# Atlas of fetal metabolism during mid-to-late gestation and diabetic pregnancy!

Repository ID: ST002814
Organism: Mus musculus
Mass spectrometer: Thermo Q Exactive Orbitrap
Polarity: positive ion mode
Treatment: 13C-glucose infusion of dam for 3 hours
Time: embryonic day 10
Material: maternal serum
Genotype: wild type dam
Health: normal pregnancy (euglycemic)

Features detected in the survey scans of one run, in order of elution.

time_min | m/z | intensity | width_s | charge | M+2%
17.59 | 614.6542 | 5.5e3 | 14 | - | -
17.65 | 198.9224 | 5.1e4 | 65 | - | -
17.65 | 676.6543 | 2.3e4 | 24 | - | -
17.65 | 212.1246 | 1.4e4 | 14 | - | -
17.65 | 678.6523 | 1.3e4 | 28 | - | -
17.65 | 776.6094 | 1.1e4 | 21 | - | -
17.65 | 642.6993 | 1.1e4 | 24 | - | -
17.65 | 740.6528 | 1.0e4 | 21 | 1 | 85
17.65 | 838.6102 | 9.9e3 | 17 | - | -
17.65 | 876.5654 | 9.7e3 | 14 | - | -
17.65 | 878.5654 | 7.5e3 | 14 | - | -
17.65 | 778.6092 | 7.3e3 | 14 | - | -
17.65 | 840.6107 | 7.3e3 | 14 | - | -
17.65 | 257.1490 | 7.1e3 | 17 | - | -
17.65 | 761.6361 | 5.7e3 | 21 | - | -
17.70 | 212.1355 | 8.7e3 | 53 | - | -
17.76 | 336.8095 | 1.5e4 | 28 | - | -
17.76 | 418.7548 | 8.0e3 | 17 | - | -
17.76 | 118.1205 | 6.1e3 | 150 | - | -
17.76 | 117.1387 | 5.3e3 | 246 | - | -
17.76 | 113.0711 | 5.1e3 | 239 | - | -
17.76 | 141.1271 | 4.1e3 | 93 | - | -
17.82 | 234.8648 | 1.5e4 | 31 | - | -
17.82 | 332.7878 | 9.1e3 | 24 | - | -
17.82 | 372.7772 | 8.5e3 | 18 | - | -
17.82 | 454.7234 | 6.8e3 | 17 | - | -
17.82 | 118.0725 | 6.0e3 | 319 | - | -
17.82 | 236.8627 | 5.8e3 | 21 | - | -
17.82 | 402.7811 | 5.7e3 | 14 | - | -
17.82 | 84.0813 | 4.1e3 | 57 | - | -
17.88 | 212.0111 | 3.1e4 | 49 | - | -
17.88 | 250.8427 | 2.2e4 | 35 | - | -
17.88 | 356.8032 | 1.1e4 | 21 | - | -
17.88 | 290.8312 | 9.9e3 | 24 | - | -
17.88 | 438.7497 | 9.0e3 | 21 | - | -
17.88 | 332.8411 | 8.1e3 | 18 | - | -
17.88 | 212.8514 | 7.3e3 | 25 | - | -
17.88 | 212.0775 | 5.2e3 | 14 | - | -
17.94 | 212.1760 | 3.4e4 | 45 | - | -
17.94 | 152.9199 | 2.3e4 | 69 | - | -
